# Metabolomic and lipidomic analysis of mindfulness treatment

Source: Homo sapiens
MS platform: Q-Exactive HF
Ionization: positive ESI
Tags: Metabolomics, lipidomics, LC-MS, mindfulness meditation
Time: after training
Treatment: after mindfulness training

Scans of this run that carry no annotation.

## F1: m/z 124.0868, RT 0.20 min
**mid (4 to 15%)** 83.0611
**high (15 to 50%)** 101.0086
**top (over 50%)** 119.0190	124.0868

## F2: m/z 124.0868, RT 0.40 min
**mid (4 to 15%)** 83.0610
**high (15 to 50%)** 101.0087
**top (over 50%)** 119.0190	124.0866

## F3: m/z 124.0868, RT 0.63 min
**mid (4 to 15%)** 83.0609
**high (15 to 50%)** 101.0086
**top (over 50%)** 119.0190	124.0867

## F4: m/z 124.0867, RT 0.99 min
**low (up to 4%)** 107.0603
**mid (4 to 15%)** 83.0607	109.0522
**high (15 to 50%)** 101.0085
**top (over 50%)** 119.0189	124.0869

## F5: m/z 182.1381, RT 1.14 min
**mid (4 to 15%)** 154.0860
**high (15 to 50%)** 98.9755	164.1065	166.9855
**top (over 50%)** 123.0915

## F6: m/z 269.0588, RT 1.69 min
**low (up to 4%)** 56.9655
**mid (4 to 15%)** 174.0222	269.0589
**high (15 to 50%)** 228.0325	264.0537
**top (over 50%)** 246.0433

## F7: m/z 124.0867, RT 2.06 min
**low (up to 4%)** 107.0602
**mid (4 to 15%)** 83.0609
**high (15 to 50%)** 101.0087
**top (over 50%)** 119.0190	124.0868

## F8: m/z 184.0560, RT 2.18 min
**low (up to 4%)** 125.0193	125.1071
**mid (4 to 15%)** 86.0969	101.0089	101.0197	101.9499	102.0916	119.0189	119.9605	124.9995	137.0405	137.9707	179.0506	184.0566
**high (15 to 50%)** 119.0301	143.0297
**top (over 50%)** 161.0402

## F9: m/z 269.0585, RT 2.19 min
**low (up to 4%)** 174.0218
**mid (4 to 15%)** 56.9654	226.1464	269.0590
**high (15 to 50%)** 228.0330	264.0538
**top (over 50%)** 246.0432

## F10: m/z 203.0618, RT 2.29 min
**low (up to 4%)** 119.0190	119.9602	137.9707	157.0758	184.0553
**mid (4 to 15%)** 98.9869	101.9497	102.0914	103.0952	116.9971	119.0299	135.0075	158.0598	179.0504	179.9924	185.0722
**high (15 to 50%)** 143.0300
**top (over 50%)** 161.0403

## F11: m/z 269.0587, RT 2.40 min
**low (up to 4%)** 174.0224	192.0328	220.0641
**mid (4 to 15%)** 56.9655	228.0329	269.0590
**high (15 to 50%)** 264.0537
**top (over 50%)** 246.0433

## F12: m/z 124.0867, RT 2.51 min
**mid (4 to 15%)** 83.0607
**high (15 to 50%)** 101.0086	124.0870
**top (over 50%)** 119.0190

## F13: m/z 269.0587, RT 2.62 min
**low (up to 4%)** 174.0222	192.0324
**mid (4 to 15%)** 56.9654	228.0327	269.0607
**high (15 to 50%)** 264.0538
**top (over 50%)** 246.0433

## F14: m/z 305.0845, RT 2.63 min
**mid (4 to 15%)** 159.0274
**high (15 to 50%)** 305.0847
**top (over 50%)** 173.0431

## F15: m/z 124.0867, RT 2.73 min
**low (up to 4%)** 83.0608
**high (15 to 50%)** 101.0086	124.0868
**top (over 50%)** 119.0189

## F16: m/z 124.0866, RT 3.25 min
**low (up to 4%)** 83.0608
**high (15 to 50%)** 101.0085	124.0869
**top (over 50%)** 119.0189

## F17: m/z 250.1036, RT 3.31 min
**low (up to 4%)** 107.0168	233.0821
**mid (4 to 15%)** 143.0517
**high (15 to 50%)** 161.0627
**top (over 50%)** 105.0007

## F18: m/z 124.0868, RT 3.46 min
**mid (4 to 15%)** 83.0609
**high (15 to 50%)** 101.0086	124.0867
**top (over 50%)** 119.0189

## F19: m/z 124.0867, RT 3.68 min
**mid (4 to 15%)** 83.0607
**high (15 to 50%)** 101.0085	124.0870
**top (over 50%)** 119.0189

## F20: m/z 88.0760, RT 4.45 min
**mid (4 to 15%)** 70.0658	72.9986
**high (15 to 50%)** 58.0658
**top (over 50%)** 88.0760

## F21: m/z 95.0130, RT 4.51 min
**low (up to 4%)** 91.0198
**high (15 to 50%)** 67.0548
**top (over 50%)** 95.0131

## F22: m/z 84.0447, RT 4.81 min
**low (up to 4%)** 63.9931
**high (15 to 50%)** 56.0501
**top (over 50%)** 84.0448

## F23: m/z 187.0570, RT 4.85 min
**mid (4 to 15%)** 117.0265
**high (15 to 50%)** 83.0860
**top (over 50%)** 88.0219

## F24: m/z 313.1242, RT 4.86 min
**mid (4 to 15%)** 61.9821	95.9174
**top (over 50%)** 137.0453	181.0092

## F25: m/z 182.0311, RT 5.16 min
**mid (4 to 15%)** 51.9401	135.9993	173.8842
**high (15 to 50%)** 99.9792	117.9901
**top (over 50%)** 98.9758	116.9860	123.0916	134.9962	166.9859

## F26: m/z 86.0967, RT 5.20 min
**low (up to 4%)** 58.0658
**mid (4 to 15%)** 69.0704
**top (over 50%)** 86.0968

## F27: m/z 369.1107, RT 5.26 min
**low (up to 4%)** 72.9601	165.0220	181.0167	192.0332	194.0490	208.0282
**mid (4 to 15%)** 176.0379	183.0327	196.0643	201.0427	204.0327	245.0594	351.1011
**high (15 to 50%)** 56.9655	178.0538	240.0540
**top (over 50%)** 222.0434	369.1115

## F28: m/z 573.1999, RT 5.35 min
**low (up to 4%)** 56.9652	62.0195	128.1444	192.0332	203.9393	204.0325	215.0494	217.0648	235.0761	284.0710	363.0989	563.0300
**mid (4 to 15%)** 174.0222	222.0438	240.0528	243.0432	391.0935
**high (15 to 50%)** 279.0644
**top (over 50%)** 261.0541	408.1222

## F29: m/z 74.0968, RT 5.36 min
**low (up to 4%)** 50.8245	53.8864	55.3845	58.8396
**mid (4 to 15%)** 56.0502
**top (over 50%)** 74.0970

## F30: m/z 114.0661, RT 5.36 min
**mid (4 to 15%)** 65.0592	68.0501	71.0607	73.0475
**high (15 to 50%)** 91.0580
**top (over 50%)** 114.0664
